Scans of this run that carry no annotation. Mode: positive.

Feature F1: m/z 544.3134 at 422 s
70.068, 45; 72.085, 5;
86.101, 9; 110.077, 26;
116.077, 100; 117.079, 7;
120.087, 14; 127.094, 38;
136.083, 6; 155.090, 39;
173.139, 8; 183.159, 15;
201.134, 6; 211.155, 9;
217.146, 9; 223.166, 8;
229.167, 20; 245.143, 6;
251.165, 9; 279.162, 9;
302.166, 7; 326.227, 7;
348.223, 11; 392.251, 6;
486.815, 6

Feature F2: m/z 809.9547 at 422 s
70.069, 8; 116.077, 3;
185.101, 3; 195.124, 3;
197.140, 3; 200.151, 4;
215.151, 14; 217.145, 6;
228.146, 3; 229.168, 23;
230.126, 3; 230.171, 4;
233.108, 4; 244.143, 5;
245.143, 5; 263.154, 22;
264.158, 4; 286.192, 5;
308.216, 3; 326.227, 3;
360.212, 100; 361.215, 19;
362.217, 3; 383.250, 15;
384.254, 3; 459.284, 4;
767.489, 3; 807.509, 4

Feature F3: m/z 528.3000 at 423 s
70.069, 24; 72.085, 6;
86.101, 10; 110.077, 21;
116.077, 33; 120.087, 6;
127.094, 6; 130.072, 6;
155.089, 9; 171.158, 10;
183.159, 8; 199.154, 8;
227.131, 74; 228.135, 9;
229.167, 38; 255.127, 100;
256.130, 11; 283.124, 52;
380.181, 25; 381.185, 5;
493.276, 5; 511.284, 16

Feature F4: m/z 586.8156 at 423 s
70.069, 42; 72.084, 15;
84.049, 11; 86.101, 17;
101.076, 10; 116.077, 7;
120.087, 47; 126.062, 7;
166.095, 25; 171.158, 18;
199.120, 12; 199.155, 18;
217.146, 11; 219.162, 14;
227.115, 14; 229.168, 15;
245.127, 100; 246.132, 10;
247.158, 16; 277.134, 7;
342.201, 16; 346.233, 14;
392.204, 32; 393.206, 8;
455.293, 10; 487.780, 14;
488.282, 10; 583.357, 12

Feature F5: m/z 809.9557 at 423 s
70.069, 6; 126.061, 2;
200.151, 4; 215.151, 10;
217.145, 4; 228.147, 3;
229.167, 15; 233.108, 3;
244.143, 5; 245.143, 3;
263.154, 22; 264.158, 4;
286.193, 3; 308.215, 2;
360.212, 100; 361.215, 21;
362.215, 2; 383.251, 9;
459.287, 5; 638.389, 3;
809.965, 26

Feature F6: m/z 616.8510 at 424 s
70.069, 73; 72.084, 28;
86.101, 33; 104.059, 15;
110.077, 25; 116.077, 11;
120.087, 17; 130.094, 14;
132.109, 29; 171.159, 18;
175.117, 11; 183.160, 12;
185.103, 14; 199.118, 16;
199.155, 17; 203.114, 13;
211.156, 19; 227.115, 23;
229.167, 100; 230.171, 14;
231.184, 14; 245.128, 88;
251.166, 15; 342.200, 20;
348.223, 10; 457.291, 29;
553.846, 18; 583.357, 17

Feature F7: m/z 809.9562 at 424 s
70.069, 6; 195.123, 3;
200.151, 4; 215.151, 7;
217.146, 2; 228.147, 3;
229.168, 12; 233.108, 2;
244.143, 3; 245.142, 2;
263.154, 24; 264.157, 3;
286.193, 2; 308.215, 3;
360.213, 100; 361.216, 22;
362.218, 3; 383.251, 8;
459.286, 4; 638.387, 2;
809.966, 14

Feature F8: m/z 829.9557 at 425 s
70.069, 22; 147.085, 9;
183.160, 8; 197.139, 10;
199.118, 12; 211.156, 14;
217.146, 17; 227.115, 25;
229.167, 16; 230.127, 21;
235.157, 11; 244.143, 100;
245.144, 29; 263.154, 13;
296.214, 14; 331.180, 12;
344.202, 66; 345.204, 29;
487.317, 11; 583.356, 13;
584.361, 10; 725.459, 26;
726.464, 33; 727.465, 15;
826.504, 11; 827.006, 75;
827.508, 52; 828.010, 20

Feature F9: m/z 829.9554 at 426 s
70.069, 21; 116.077, 10;
197.140, 10; 199.118, 15;
211.156, 15; 217.145, 20;
227.116, 31; 228.119, 12;
229.130, 11; 229.167, 20;
230.126, 21; 244.143, 100;
245.144, 24; 263.154, 10;
296.213, 11; 331.179, 14;
344.201, 72; 345.205, 30;
487.318, 10; 583.358, 14;
584.360, 14; 725.460, 26;
726.464, 32; 727.465, 18;
826.511, 12; 827.008, 93;
827.509, 60; 828.012, 21

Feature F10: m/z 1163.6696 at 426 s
183.158, 6; 211.155, 11;
244.143, 100; 245.145, 19;
302.167, 8; 310.231, 26;
387.259, 5; 399.225, 8;
415.257, 7; 423.321, 19;
440.276, 60; 441.281, 15;
455.291, 6; 480.346, 7;
498.302, 7; 512.316, 14;
553.368, 18; 554.370, 9;
583.395, 7; 611.393, 19;
612.396, 7; 619.453, 5;
696.482, 14; 724.481, 38;
725.483, 18; 920.612, 21;
921.616, 11; 1161.767, 9

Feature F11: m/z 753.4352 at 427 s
70.068, 18; 126.061, 3;
169.143, 3; 183.160, 5;
195.123, 4; 197.138, 5;
211.155, 8; 215.151, 6;
229.167, 17; 230.127, 33;
244.142, 6; 261.138, 4;
263.154, 27; 264.157, 5;
360.212, 100; 361.216, 26;
365.236, 4; 459.289, 6

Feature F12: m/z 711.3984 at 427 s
70.069, 16; 84.049, 3;
86.101, 10; 101.076, 7;
197.140, 5; 199.119, 22;
227.115, 37; 228.119, 4;
229.131, 12; 230.131, 3;
245.141, 4; 247.143, 7;
296.214, 5; 297.205, 5;
298.193, 15; 326.190, 5;
342.201, 8; 344.201, 100;
345.205, 17; 397.268, 19;
398.270, 4; 455.293, 7;
472.267, 4; 472.320, 3;
496.342, 31; 497.345, 8;
583.357, 8; 584.361, 3

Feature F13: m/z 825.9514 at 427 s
70.068, 6; 197.139, 8;
199.119, 10; 227.115, 33;
229.130, 8; 230.127, 23;
244.144, 5; 247.143, 7;
296.214, 19; 298.193, 4;
331.180, 19; 342.200, 6;
344.201, 100; 345.205, 16;
395.288, 10; 397.267, 7;
430.255, 5; 455.292, 7;
472.268, 5; 496.342, 6;
527.312, 5; 583.358, 23;
584.360, 7; 626.387, 10;
707.450, 9; 725.460, 57;
726.464, 22; 727.466, 5

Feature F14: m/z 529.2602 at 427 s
70.069, 15; 110.078, 2;
116.077, 3; 127.093, 4;
130.072, 13; 155.091, 3;
183.159, 4; 227.131, 100;
228.134, 15; 229.168, 27;
230.172, 4; 255.127, 86;
256.130, 13; 283.124, 61;
284.127, 9; 380.182, 23;
381.186, 5; 493.274, 2;
511.284, 6

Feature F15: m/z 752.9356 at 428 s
70.069, 14; 72.084, 4;
86.101, 4; 116.077, 4;
169.141, 4; 183.159, 5;
195.124, 4; 197.139, 6;
211.157, 6; 217.145, 4;
229.167, 15; 230.127, 23;
244.143, 5; 263.154, 30;
264.157, 6; 360.212, 100;
361.216, 22; 365.239, 5;
459.285, 4; 752.928, 5

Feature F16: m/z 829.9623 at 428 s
70.069, 11; 147.085, 9;
169.142, 5; 197.139, 6;
199.119, 5; 211.156, 7;
217.146, 7; 227.116, 17;
229.131, 5; 229.167, 10;
230.127, 14; 244.143, 100;
245.144, 15; 296.213, 7;
331.181, 6; 342.202, 5;
344.202, 34; 345.204, 11;
440.277, 7; 583.359, 6;
584.359, 6; 725.461, 12;
726.463, 16; 727.465, 8;
826.505, 8; 827.008, 38;
827.509, 25; 828.012, 7

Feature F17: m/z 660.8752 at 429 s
70.069, 20; 84.049, 4;
86.101, 12; 101.076, 7;
120.087, 6; 169.143, 13;
197.139, 26; 199.118, 21;
227.115, 39; 229.131, 15;
245.142, 6; 247.143, 8;
295.205, 4; 296.214, 33;
297.217, 5; 326.190, 4;
342.201, 13; 344.201, 100;
345.204, 17; 395.288, 33;
396.291, 7; 427.295, 5;
455.292, 10; 472.267, 7;
472.320, 5; 492.346, 5;
583.359, 9; 602.376, 4

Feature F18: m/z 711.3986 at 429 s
70.069, 15; 86.101, 11;
101.076, 8; 197.140, 4;
199.119, 22; 227.115, 35;
228.118, 5; 229.131, 12;
229.168, 3; 245.141, 3;
247.143, 7; 296.214, 5;
297.205, 5; 298.193, 12;
326.190, 4; 342.201, 7;
344.201, 100; 345.205, 17;
369.271, 4; 397.267, 18;
398.269, 4; 427.295, 3;
455.292, 7; 472.266, 4;
496.341, 32; 497.345, 8;
583.359, 9; 584.359, 3

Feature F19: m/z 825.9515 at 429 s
70.069, 7; 197.140, 11;
199.120, 12; 227.116, 31;
229.130, 9; 229.167, 7;
230.127, 26; 244.144, 15;
247.142, 7; 296.213, 17;
298.193, 6; 331.180, 18;
342.202, 8; 344.201, 100;
345.204, 18; 395.289, 10;
397.267, 7; 430.254, 6;
455.291, 8; 496.343, 6;
527.313, 6; 583.358, 25;
584.362, 7; 626.386, 12;
707.450, 8; 725.460, 61;
726.463, 22; 727.468, 6

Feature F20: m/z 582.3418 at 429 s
70.069, 36; 72.085, 6;
86.101, 7; 110.077, 18;
116.076, 6; 127.093, 7;
136.083, 36; 147.085, 15;
155.090, 8; 183.159, 18;
211.156, 19; 217.147, 5;
223.168, 7; 229.167, 100;
230.171, 12; 231.135, 7;
235.157, 19; 244.143, 71;
245.144, 10; 251.164, 7;
263.152, 20; 279.162, 6;
310.231, 5; 326.225, 5;
348.223, 9; 450.317, 9;
461.315, 6; 553.366, 8

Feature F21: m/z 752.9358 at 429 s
70.069, 11; 72.084, 3;
86.101, 4; 183.159, 5;
195.124, 3; 197.139, 3;
211.157, 5; 217.145, 3;
229.167, 12; 230.127, 11;
233.142, 2; 244.143, 3;
255.128, 6; 263.154, 27;
264.158, 4; 283.124, 3;
360.212, 100; 361.214, 19;
459.287, 3; 752.927, 4

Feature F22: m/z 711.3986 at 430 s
70.069, 17; 72.084, 3;
84.048, 4; 86.101, 11;
101.076, 7; 197.139, 5;
199.119, 22; 227.115, 37;
228.119, 4; 229.131, 12;
229.167, 5; 230.128, 3;
245.140, 4; 247.143, 6;
296.213, 5; 297.205, 6;
298.192, 14; 326.191, 4;
342.201, 7; 344.201, 100;
345.204, 15; 369.271, 3;
397.267, 18; 455.291, 8;
472.265, 3; 496.341, 28;
497.346, 7; 583.357, 9

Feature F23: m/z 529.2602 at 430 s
70.069, 12; 130.072, 13;
227.130, 100; 228.134, 12;
229.168, 21; 230.171, 3;
255.127, 80; 256.130, 12;
283.124, 54; 284.126, 9;
380.182, 21; 381.186, 4;
493.271, 2; 511.285, 5

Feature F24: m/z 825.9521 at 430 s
70.068, 13; 197.139, 13;
199.119, 10; 227.115, 40;
229.131, 8; 229.168, 13;
230.127, 23; 244.143, 44;
245.142, 12; 247.143, 8;
255.128, 8; 296.213, 21;
331.179, 18; 342.201, 8;
344.201, 100; 345.205, 15;
395.287, 9; 397.266, 7;
430.253, 7; 455.291, 9;
583.358, 25; 584.358, 7;
626.385, 11; 707.449, 9;
725.459, 61; 726.463, 22;
727.465, 6; 823.475, 9

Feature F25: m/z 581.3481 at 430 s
70.068, 44; 72.085, 11;
86.101, 9; 110.077, 21;
116.077, 9; 136.083, 40;
137.087, 6; 138.074, 5;
147.085, 8; 155.091, 8;
183.160, 14; 211.156, 14;
223.169, 9; 229.167, 100;
230.126, 5; 230.172, 12;
235.157, 24; 244.143, 54;
245.144, 8; 251.165, 9;
263.154, 16; 326.228, 6;
348.222, 13; 392.251, 6;
450.315, 8; 450.819, 6;
461.316, 6; 553.365, 8

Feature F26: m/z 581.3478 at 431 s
70.069, 47; 72.084, 11;
86.101, 12; 110.077, 27;
116.077, 13; 120.088, 8;
136.083, 49; 138.073, 4;
147.084, 10; 155.090, 9;
183.159, 19; 211.156, 12;
215.149, 6; 217.146, 7;
223.167, 8; 227.116, 6;
229.168, 100; 230.127, 6;
230.171, 12; 235.158, 27;
244.142, 51; 245.145, 9;
251.165, 13; 263.154, 20;
326.228, 8; 348.221, 13;
450.313, 11

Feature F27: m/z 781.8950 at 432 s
70.069, 14; 86.101, 4;
110.077, 2; 116.076, 2;
120.087, 5; 136.083, 12;
183.163, 4; 227.115, 5;
229.167, 24; 244.142, 8;
245.127, 100; 246.131, 8;
255.127, 4; 283.123, 5;
342.199, 4; 344.199, 3;
408.200, 7; 473.303, 5;
541.833, 3; 583.359, 6;
779.442, 6

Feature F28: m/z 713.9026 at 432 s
70.069, 32; 86.101, 23;
101.076, 7; 169.143, 6;
197.139, 7; 199.118, 25;
212.116, 7; 227.115, 44;
228.118, 7; 229.132, 17;
229.168, 38; 230.127, 19;
244.146, 7; 245.129, 18;
247.142, 7; 296.214, 6;
298.194, 12; 326.189, 6;
342.201, 7; 344.201, 100;
345.203, 18; 397.267, 18;
455.292, 8; 496.339, 25;
497.345, 8; 583.359, 7;
711.443, 38; 711.945, 34

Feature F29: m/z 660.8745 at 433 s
70.069, 34; 72.084, 5;
86.101, 20; 101.076, 10;
116.077, 5; 118.093, 6;
120.088, 9; 169.143, 16;
197.139, 33; 199.118, 30;
227.115, 40; 228.119, 6;
229.131, 19; 229.167, 9;
230.129, 6; 245.143, 10;
247.144, 12; 296.214, 34;
342.201, 13; 344.202, 100;
345.205, 16; 395.288, 27;
396.291, 8; 427.296, 5;
455.291, 10; 472.267, 6;
492.345, 6; 583.357, 9

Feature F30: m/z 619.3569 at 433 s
70.069, 48; 72.084, 31;
86.101, 37; 118.092, 18;
120.087, 24; 185.175, 58;
195.124, 11; 199.119, 36;
199.156, 11; 211.155, 10;
213.172, 88; 214.175, 15;
217.146, 15; 227.116, 50;
229.131, 18; 229.168, 17;
244.143, 13; 245.138, 29;
247.143, 12; 312.245, 95;
313.250, 12; 326.190, 13;
342.201, 26; 344.201, 100;
345.203, 19; 455.292, 21;
560.855, 10; 583.358, 23

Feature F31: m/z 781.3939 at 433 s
70.069, 21; 72.084, 6;
86.100, 6; 110.077, 5;
120.087, 10; 136.083, 13;
183.159, 7; 200.154, 5;
215.151, 6; 227.115, 9;
229.167, 61; 230.127, 8;
230.173, 7; 244.143, 13;
245.128, 100; 246.130, 15;
255.128, 5; 283.125, 5;
342.200, 6; 344.202, 8;
360.212, 9; 408.201, 6;
541.832, 6; 583.358, 5;
779.446, 14

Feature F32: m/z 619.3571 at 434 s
70.069, 53; 72.084, 30;
84.049, 12; 86.101, 40;
101.076, 11; 118.092, 15;
120.087, 20; 185.175, 56;
197.139, 9; 199.119, 37;
211.155, 13; 213.172, 100;
214.175, 10; 217.146, 13;
227.116, 49; 229.130, 15;
229.167, 14; 244.143, 13;
245.141, 27; 312.246, 78;
313.248, 15; 342.200, 25;
344.202, 100; 345.205, 13;
427.294, 11; 455.290, 17;
560.857, 10; 583.358, 16

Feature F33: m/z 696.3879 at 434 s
70.069, 42; 72.084, 7;
86.101, 25; 120.087, 7;
171.159, 11; 183.160, 10;
199.119, 6; 199.155, 9;
211.156, 10; 215.151, 100;
216.154, 12; 217.147, 6;
227.117, 6; 229.168, 19;
230.126, 9; 244.142, 11;
245.128, 53; 342.201, 6;
344.204, 6; 426.767, 11;
427.269, 9; 565.404, 9;
583.358, 11; 617.880, 12;
618.383, 8; 653.395, 6;
690.093, 6; 690.432, 6

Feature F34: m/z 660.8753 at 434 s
70.069, 47; 72.084, 13;
84.049, 7; 86.101, 19;
101.076, 12; 120.087, 14;
136.083, 7; 169.143, 14;
197.139, 43; 199.118, 30;
211.155, 8; 227.115, 48;
229.132, 22; 229.167, 16;
230.127, 11; 244.143, 10;
245.129, 22; 247.144, 10;
296.214, 27; 342.201, 19;
344.201, 100; 345.205, 16;
395.287, 37; 396.290, 10;
455.291, 11; 472.270, 9;
472.320, 7; 583.355, 9

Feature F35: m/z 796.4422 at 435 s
70.069, 14; 86.102, 6;
155.090, 5; 183.160, 8;
211.156, 5; 212.116, 6;
215.151, 100; 216.153, 10;
229.167, 17; 230.128, 10;
244.144, 9; 245.127, 16;
302.167, 10; 316.206, 9;
344.201, 6; 360.213, 4;
722.427, 5; 739.457, 15

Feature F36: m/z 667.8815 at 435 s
70.069, 27; 72.084, 5;
84.050, 4; 86.101, 20;
101.076, 4; 116.076, 8;
120.087, 5; 148.068, 4;
183.160, 6; 197.138, 5;
211.156, 8; 217.146, 5;
227.117, 4; 229.168, 25;
230.126, 6; 244.143, 10;
245.127, 100; 246.131, 12;
310.230, 8; 342.200, 8;
409.307, 9; 508.378, 7

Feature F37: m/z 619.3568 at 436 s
70.069, 47; 72.084, 23;
86.101, 32; 101.077, 8;
116.077, 7; 118.092, 19;
120.087, 17; 185.175, 49;
195.124, 7; 197.142, 7;
199.118, 28; 213.172, 81;
214.176, 10; 217.146, 13;
227.115, 44; 229.131, 20;
229.167, 15; 245.141, 20;
247.142, 7; 312.246, 79;
313.249, 14; 342.201, 24;
344.201, 100; 345.204, 18;
358.234, 7; 455.292, 15;
560.857, 8; 583.357, 16

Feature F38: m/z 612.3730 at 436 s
70.069, 34; 86.101, 31;
110.077, 12; 116.077, 7;
141.110, 9; 155.126, 12;
183.123, 10; 183.160, 11;
200.151, 89; 201.152, 8;
211.157, 8; 228.147, 33;
229.168, 100; 230.125, 8;
230.171, 13; 245.130, 8;
251.164, 8; 261.148, 7;
263.152, 5; 326.226, 9;
344.202, 6; 417.284, 6;
445.281, 15; 498.843, 31;
499.346, 21; 499.848, 5;
530.373, 6; 558.373, 11

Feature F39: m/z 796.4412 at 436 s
70.069, 18; 86.101, 7;
101.076, 5; 120.087, 4;
155.090, 9; 183.160, 7;
186.134, 4; 211.155, 6;
215.151, 100; 216.155, 12;
229.168, 13; 230.125, 8;
244.143, 4; 245.129, 17;
302.168, 6; 316.205, 14;
325.207, 7; 638.388, 5;
739.454, 16; 740.462, 6;
787.489, 5

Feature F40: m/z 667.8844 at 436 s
70.068, 23; 84.049, 3;
86.101, 14; 101.076, 5;
116.077, 8; 120.087, 4;
183.159, 5; 197.139, 7;
211.156, 8; 215.151, 5;
217.146, 3; 229.169, 17;
230.126, 4; 244.144, 6;
245.127, 100; 246.131, 11;
310.231, 10; 342.201, 5;
409.305, 10; 455.293, 5;
508.377, 11; 583.358, 5;
665.925, 6

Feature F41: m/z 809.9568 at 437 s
70.069, 4; 200.150, 4;
228.146, 3; 263.154, 24;
264.157, 3; 308.214, 2;
360.212, 100; 361.216, 21;
362.219, 3; 459.288, 4

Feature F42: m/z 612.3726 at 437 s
70.069, 35; 86.101, 27;
110.077, 8; 116.077, 10;
141.109, 6; 155.126, 16;
183.123, 9; 183.159, 13;
200.151, 69; 201.155, 9;
211.157, 12; 228.147, 29;
229.168, 100; 230.171, 14;
251.168, 6; 308.214, 5;
326.225, 11; 360.212, 6;
445.280, 14; 498.842, 29;
499.345, 19; 558.373, 10

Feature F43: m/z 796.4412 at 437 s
70.069, 14; 86.100, 5;
101.076, 6; 120.087, 3;
127.093, 4; 155.090, 7;
183.160, 5; 211.156, 7;
215.151, 100; 216.155, 12;
229.167, 11; 230.126, 8;
244.143, 5; 245.127, 13;
302.168, 9; 316.204, 12;
325.205, 6; 344.201, 4;
545.324, 4; 638.387, 5;
739.454, 16; 740.457, 8;
787.490, 6

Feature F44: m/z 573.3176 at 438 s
70.069, 37; 86.102, 4;
110.077, 19; 116.077, 5;
120.088, 4; 171.086, 13;
183.160, 10; 211.156, 6;
215.149, 3; 219.092, 18;
223.167, 5; 229.167, 100;
230.170, 11; 247.089, 9;
251.163, 7; 279.162, 6;
348.224, 7; 392.252, 4;
450.314, 10

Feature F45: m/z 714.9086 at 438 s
70.069, 64; 86.101, 20;
110.077, 10; 116.077, 13;
120.088, 14; 136.084, 10;
183.159, 17; 199.119, 34;
211.157, 22; 217.146, 23;
223.166, 11; 227.115, 59;
229.132, 20; 229.167, 59;
230.127, 32; 244.144, 27;
245.128, 77; 251.163, 28;
344.201, 100; 345.204, 19;
383.250, 13; 421.305, 9;
461.314, 12; 588.333, 10;
712.443, 18; 712.944, 21;
713.395, 19

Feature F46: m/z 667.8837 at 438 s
70.069, 21; 84.048, 4;
86.101, 13; 101.076, 7;
116.076, 4; 120.087, 3;
183.160, 4; 197.139, 4;
211.156, 7; 212.114, 2;
215.151, 2; 229.168, 15;
230.126, 3; 244.143, 6;
245.127, 100; 246.131, 11;
310.230, 11; 342.201, 5;
344.203, 3; 355.181, 2;
409.305, 10; 410.305, 3;
455.293, 3; 508.378, 11;
509.380, 3; 583.362, 4

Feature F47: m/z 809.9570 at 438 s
70.068, 4; 72.085, 2;
195.124, 2; 200.151, 4;
228.147, 2; 244.142, 2;
263.154, 23; 264.157, 4;
360.212, 100; 361.215, 21;
362.217, 3; 459.287, 3;
807.492, 2

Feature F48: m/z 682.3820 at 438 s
70.069, 35; 72.084, 8;
86.101, 14; 169.142, 9;
173.139, 10; 183.160, 6;
195.124, 7; 197.139, 10;
211.155, 8; 215.151, 7;
226.132, 12; 229.167, 14;
230.126, 9; 244.142, 8;
263.154, 52; 296.212, 8;
308.215, 6; 340.181, 16;
344.202, 7; 360.213, 100;
361.215, 23; 453.272, 6;
653.399, 24; 654.399, 7;
676.092, 7; 676.422, 8;
676.755, 7; 680.464, 6

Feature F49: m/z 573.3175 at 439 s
70.069, 36; 86.101, 8;
110.077, 24; 116.077, 6;
120.087, 3; 171.086, 15;
183.160, 10; 211.156, 4;
219.092, 18; 223.168, 6;
229.168, 100; 230.171, 16;
247.089, 8; 251.166, 9;
279.161, 4; 344.148, 3;
348.223, 10; 392.252, 5;
450.315, 9; 450.816, 6

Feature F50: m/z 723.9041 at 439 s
70.068, 58; 72.085, 11;
86.101, 14; 110.078, 11;
116.077, 50; 120.087, 18;
136.083, 56; 183.159, 26;
211.156, 30; 215.152, 19;
217.145, 100; 218.150, 16;
229.167, 41; 235.158, 67;
244.144, 12; 245.142, 63;
263.153, 42; 326.228, 12;
337.242, 11; 356.731, 9;
470.810, 11; 615.394, 20

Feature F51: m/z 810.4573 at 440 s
70.069, 4; 72.085, 3;
126.062, 2; 197.139, 2;
200.151, 4; 229.168, 3;
244.143, 2; 263.154, 23;
264.157, 4; 308.215, 2;
360.213, 100; 361.216, 22;
362.219, 3; 459.287, 4;
807.994, 3

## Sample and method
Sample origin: Burkholderia
MS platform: impact
Run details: strain: Burkholderia cenocepacia J2315 hmgA variant; extract: solid-phase extraction; medium: LB; genotype: hmgA variant; time: 48 h
Data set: Burkholderia trimethoprim LB
Accession: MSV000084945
